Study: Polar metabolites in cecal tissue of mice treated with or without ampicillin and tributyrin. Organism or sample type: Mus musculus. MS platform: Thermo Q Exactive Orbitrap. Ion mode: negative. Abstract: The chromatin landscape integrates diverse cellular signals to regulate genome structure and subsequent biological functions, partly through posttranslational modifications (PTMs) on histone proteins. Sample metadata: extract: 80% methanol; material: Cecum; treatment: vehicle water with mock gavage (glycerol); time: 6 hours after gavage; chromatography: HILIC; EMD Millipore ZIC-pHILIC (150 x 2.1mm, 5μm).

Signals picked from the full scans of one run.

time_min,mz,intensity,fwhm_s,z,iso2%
4.83,267.133,1.4e6,9,2,-
4.83,311.223,1.3e6,9,1,-
4.83,329.103,9.1e5,9,1,-
4.83,131.071,8.5e5,16,1,-
4.83,85.030,7.6e5,9,-,-
4.83,205.035,7.4e5,7,-,-
4.83,514.284,3.5e7,11,1,4
4.83,783.578,2.8e7,7,1,15
4.83,452.277,7.8e6,9,-,-
4.83,480.310,7.7e6,9,1,4
4.83,438.294,5.3e6,7,1,4
4.83,476.278,3.6e6,9,1,-
4.83,797.558,2.5e6,9,1,-
4.83,449.327,2.0e6,9,1,-
4.83,473.328,2.0e6,12,1,5
4.83,619.289,1.5e6,9,1,-
4.83,565.302,1.3e6,5,-,-
4.83,487.343,9.9e5,14,1,-
4.83,497.167,6.7e5,11,1,-
4.83,450.263,6.4e5,9,-,-
4.86,101.061,4.4e7,13,1,1
4.86,599.320,2.7e6,11,1,7
4.86,788.545,1.7e6,38,1,14
4.86,810.529,1.4e6,11,1,28
4.86,786.530,9.2e5,40,1,-
4.89,60.009,1.5e6,62,-,-
4.92,125.036,1.5e6,13,1,-
4.92,303.124,6.3e5,14,1,-
4.98,88.040,6.2e5,29,-,-
5.26,469.296,1.2e6,26,1,-
5.41,285.040,2.2e6,18,1,2
5.44,398.007,8.2e5,27,-,-
5.47,441.013,1.4e7,24,1,96
5.47,445.006,4.4e6,25,1,11
5.47,793.019,2.2e6,20,1,88
5.47,791.022,1.1e6,20,1,-
5.47,797.014,8.4e5,20,1,29
5.50,458.003,1.8e6,35,1,94
5.50,594.338,1.2e6,58,1,-
5.50,461.997,6.1e5,35,-,-
5.53,395.007,6.3e6,25,1,94
5.53,399.001,1.7e6,27,1,11
5.56,593.335,3.2e6,58,-,-
5.56,803.297,2.1e6,22,1,104
5.56,540.969,1.1e6,25,1,52
5.56,538.972,8.3e5,25,-,-
5.56,807.291,8.0e5,24,1,17
5.59,592.322,1.2e6,67,-,-
5.59,619.289,1.0e6,24,1,-
5.59,813.552,7.5e5,42,1,-
5.62,599.320,3.7e6,24,1,7
5.65,91.030,6.0e5,51,-,-
5.65,597.305,8.2e5,22,1,-
5.68,106.041,1.4e7,20,1,-
5.68,107.036,1.8e6,24,-,-
5.68,65.014,7.9e5,20,-,-
5.68,92.026,7.8e5,18,-,-
5.68,145.052,7.4e5,20,-,-
5.71,595.289,8.4e5,20,1,-
5.71,749.048,7.3e5,13,1,99
5.71,521.006,5.8e5,22,-,-
5.74,353.034,1.8e6,13,1,4
5.74,524.299,1.5e6,27,1,7
5.80,485.327,7.6e6,20,1,6
5.80,571.289,3.1e6,18,1,6
5.89,282.138,1.5e6,23,2,-
5.89,131.071,1.1e6,22,1,-
5.89,514.284,4.4e7,18,1,3
5.89,565.284,2.6e6,31,1,-
5.92,471.311,1.9e6,25,1,-
5.95,581.279,8.1e5,58,1,-
6.01,111.020,5.1e7,16,1,-
6.07,87.045,1.0e8,16,1,-
6.07,88.049,4.5e6,16,1,-
6.07,61.988,1.1e6,116,-,-
6.13,91.055,1.8e6,20,1,-
6.16,135.045,6.7e5,23,1,-
6.16,591.319,3.0e6,67,-,-
6.28,530.279,1.2e6,29,1,4
6.31,551.268,1.3e6,29,1,-
6.34,453.285,7.4e7,68,1,5
6.34,465.322,6.8e5,45,-,-
6.37,407.280,1.7e7,70,1,4
6.37,121.030,1.5e6,21,1,-
6.37,815.568,1.7e7,36,1,16
6.40,57.975,5.7e5,23,-,-
6.43,567.300,3.0e6,23,1,-
6.46,471.242,1.6e6,38,1,4
6.48,88.040,5.9e5,68,-,-
6.54,210.008,2.5e6,20,1,5
6.55,473.145,2.0e6,16,1,6
6.58,589.303,1.1e6,29,1,-
6.61,638.428,8.7e5,22,1,9
6.75,285.171,7.0e5,31,-,-
6.88,133.992,1.0e6,22,-,-
6.88,469.281,6.5e5,40,1,4
6.97,132.057,5.8e5,49,-,-
7.03,85.030,7.7e5,192,-,-
7.06,88.040,6.4e5,93,1,-
7.10,499.307,1.4e6,64,-,-
7.25,180.034,8.3e5,18,1,-
7.25,541.172,3.7e6,16,1,4
7.25,540.176,9.2e5,16,-,-
7.28,134.047,3.1e7,18,1,-
7.28,312.095,2.1e7,18,1,1
7.28,266.089,3.7e6,18,1,1
7.28,212.002,1.3e6,20,1,6
7.28,533.186,5.0e6,15,1,4
7.28,543.242,6.1e5,15,1,5
7.37,194.049,6.8e5,20,1,-
7.43,469.101,1.6e6,73,1,4
7.46,112.052,7.9e5,31,-,-
7.46,137.036,6.2e5,26,1,-
7.52,106.041,4.8e6,17,-,-
7.55,164.986,6.4e5,26,1,-
7.65,61.988,7.0e5,8,-,-
7.68,220.101,3.1e6,17,1,5
7.77,296.617,1.4e6,15,2,-
7.90,103.040,1.2e6,25,-,-
7.90,110.976,9.2e5,29,-,-
7.93,73.029,4.0e6,29,1,-
7.93,61.988,9.0e5,79,-,-
8.03,243.062,1.7e7,17,1,1
8.03,111.020,1.5e7,17,1,-
8.03,289.068,3.5e6,17,1,2
8.03,82.954,2.1e6,25,-,-
8.03,84.951,7.4e5,25,-,-
8.04,495.118,2.4e6,17,1,4
8.04,487.133,2.2e6,13,1,17
8.04,494.122,5.9e5,17,-,-
8.07,487.237,4.7e6,19,1,3
8.07,731.307,1.1e6,15,1,10
8.19,443.075,1.0e6,29,1,4
8.25,177.040,6.0e5,27,1,-
8.25,87.009,5.9e5,31,-,-
8.35,135.031,2.4e7,15,1,-
8.38,115.004,6.9e5,59,-,-
8.54,254.070,6.8e5,19,1,4
8.57,283.082,3.1e6,19,1,-
8.61,485.222,1.2e6,19,1,2
8.86,165.056,8.2e5,23,1,-
9.08,129.019,3.7e6,180,-,-
9.08,191.020,3.2e6,141,-,-
9.12,164.072,3.1e6,17,1,-
9.18,174.099,6.6e5,19,-,-
9.24,59.014,6.4e5,51,-,-
9.34,218.103,2.1e6,21,1,1
9.34,88.040,5.8e5,88,-,-
9.37,166.018,2.5e6,25,1,4
9.37,188.035,5.9e5,21,1,-
9.43,130.087,5.7e6,17,1,-
9.47,296.617,6.7e5,23,2,-
9.50,594.242,1.3e6,23,1,8
9.62,267.073,1.8e7,17,1,1
9.62,103.040,4.2e6,30,1,-
9.62,135.031,1.7e6,17,1,-
9.63,535.154,1.7e6,13,1,5
9.81,61.988,3.5e7,43,-,-
9.81,254.015,1.3e6,45,-,-
9.87,137.104,6.4e5,19,-,-
9.87,236.005,5.9e5,45,-,-
9.88,487.237,8.9e6,21,1,3
10.00,178.018,1.2e6,23,1,5
10.10,462.192,1.5e6,38,1,3
10.22,89.024,2.1e8,29,1,1
10.22,187.042,7.1e6,23,1,1
10.22,186.045,1.8e6,23,-,-
10.35,269.067,7.1e5,17,1,-
10.51,148.044,1.6e6,17,1,14
10.51,199.038,1.1e6,15,1,-
10.54,106.041,2.6e6,10,1,-
10.54,107.036,7.5e5,10,-,-
10.57,203.083,1.1e6,17,1,-
10.70,151.026,2.1e7,23,1,-
10.90,565.284,6.7e5,31,1,5
11.06,151.061,9.9e5,19,1,-
11.09,116.072,3.0e6,13,1,-
11.12,194.103,4.3e6,10,1,1
11.12,114.056,2.7e6,10,1,-
11.12,152.002,1.1e6,23,-,-
11.22,128.010,4.1e6,52,1,-
11.31,282.084,8.0e5,15,1,-
11.44,103.040,1.3e6,19,1,-
11.54,128.035,1.1e7,15,1,-
11.57,206.103,1.0e6,15,1,-
11.57,146.082,6.4e5,15,1,-
11.76,61.988,1.7e6,133,-,-
11.76,158.978,1.2e6,25,1,15
11.76,146.046,1.1e6,15,1,-
11.83,157.037,1.3e6,25,1,-
11.89,189.040,2.6e6,14,1,1
11.96,124.991,5.4e6,14,1,4
12.05,75.009,6.3e5,64,-,-
12.12,180.067,7.7e5,16,-,-
12.32,329.103,5.7e5,18,1,3
12.35,158.046,7.0e5,18,1,-
12.41,112.986,9.7e5,97,1,-
12.67,241.108,2.3e6,16,1,1
12.67,152.996,1.5e6,16,1,-
12.71,106.041,7.1e5,12,1,-
